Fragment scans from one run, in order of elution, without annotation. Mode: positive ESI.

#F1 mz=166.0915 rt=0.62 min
mz,intensity
77.0371,147
79.0534,40
80.0526,30
91.0554,181
93.0693,51
95.0469,92
103.0542,999
104.0603,102
105.0444,193
106.0472,56
118.0637,62
120.0821,681

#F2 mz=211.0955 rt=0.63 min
mz,intensity
83.0581,143
110.0746,389
111.0800,123
141.0561,108
141.9584,192
157.0817,93
162.0495,152
167.0451,138
168.0705,999
169.0737,148
181.0776,202
183.0936,689
184.1007,152
196.0642,462
197.0665,261
207.0168,167

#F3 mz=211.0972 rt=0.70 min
mz,intensity
84.9624,78
91.0545,86
140.0508,82
145.0658,128
168.0674,999
183.0936,542
184.1003,211
192.0680,86
196.0640,239
197.0685,107

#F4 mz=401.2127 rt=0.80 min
mz,intensity
70.0643,127
130.0526,106
146.0663,57
148.0598,152
155.0791,171
157.1373,54
158.1056,54
169.1355,89
185.0095,84
197.1249,95
203.1188,57
205.0857,103
211.1083,57
263.0979,84
272.1697,79
302.1381,999
303.1421,111
304.1306,68

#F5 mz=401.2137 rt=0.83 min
mz,intensity
70.0656,148
115.0854,54
127.0894,99
130.0526,69
146.0809,54
155.0815,252
156.0807,54
169.1320,52
173.0917,56
188.0738,63
190.0721,49
197.1319,49
205.0840,87
229.0424,60
235.1014,88
276.0320,81
302.1339,999
303.1364,141

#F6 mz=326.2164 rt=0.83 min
mz,intensity
70.0669,62
98.0632,124
116.0742,149
120.0822,80
160.0753,87
166.0575,77
172.0408,77
183.1456,82
190.0282,82
199.0693,97
212.9831,57
213.1255,999
214.1329,154
228.1365,67
231.0339,65
285.0962,52

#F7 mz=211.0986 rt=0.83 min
mz,intensity
95.0569,175
110.0743,278
116.0446,94
130.0744,121
147.1073,170
154.0725,108
168.0696,999
169.0732,269
181.0857,143
182.0820,103
183.0917,806
184.0873,143
196.0621,453
197.0744,179

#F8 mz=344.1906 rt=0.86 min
mz,intensity
70.0681,171
72.0818,313
85.0507,129
86.0943,112
102.0585,326
116.0722,999
131.9934,115
169.1025,125
181.0945,79
182.1339,82
194.0475,96
201.1267,422
227.1022,580
228.1091,267
230.1183,148
241.0815,92
244.1295,89
254.1091,79

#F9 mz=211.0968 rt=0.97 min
mz,intensity
82.0502,84
83.0637,364
98.0631,168
110.0742,232
129.0441,140
140.0430,100
141.0556,132
142.0643,120
155.1539,100
168.0677,999
169.0773,164
179.0584,76
182.9861,120
183.0910,504
194.0737,80
195.0606,88
196.0625,572
197.0712,224

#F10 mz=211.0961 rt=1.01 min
mz,intensity
93.0480,88
110.0677,139
142.0568,76
149.1164,108
156.0796,108
158.0896,82
168.0685,999
169.0748,130
179.0671,65
181.0600,54
182.0735,74
182.1337,65
183.0939,221
184.0938,150
193.0806,159
196.0668,173

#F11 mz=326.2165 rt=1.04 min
mz,intensity
70.0657,227
86.0943,86
98.0568,178
116.0720,86
126.0638,60
155.0110,98
167.1599,83
182.0991,55
183.1500,123
190.0368,60
197.1492,75
203.0277,63
213.1243,999
214.1306,83
215.1372,86
275.1429,72
283.0976,66
296.1794,69

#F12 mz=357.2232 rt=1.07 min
mz,intensity
84.0468,73
86.0974,62
102.0412,48
130.0493,200
141.1086,49
147.0777,248
148.0614,49
179.1181,49
185.0960,48
187.1068,45
211.1522,49
227.0986,190
228.1141,49
244.1286,999
245.1317,168
246.1409,55
258.1378,42
312.6597,52

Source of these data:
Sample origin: Pseudomonas aeruginosa
Mass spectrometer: microTOF LC
Extract: ethyl acetate/methanol
Strain: PA14
Genotype: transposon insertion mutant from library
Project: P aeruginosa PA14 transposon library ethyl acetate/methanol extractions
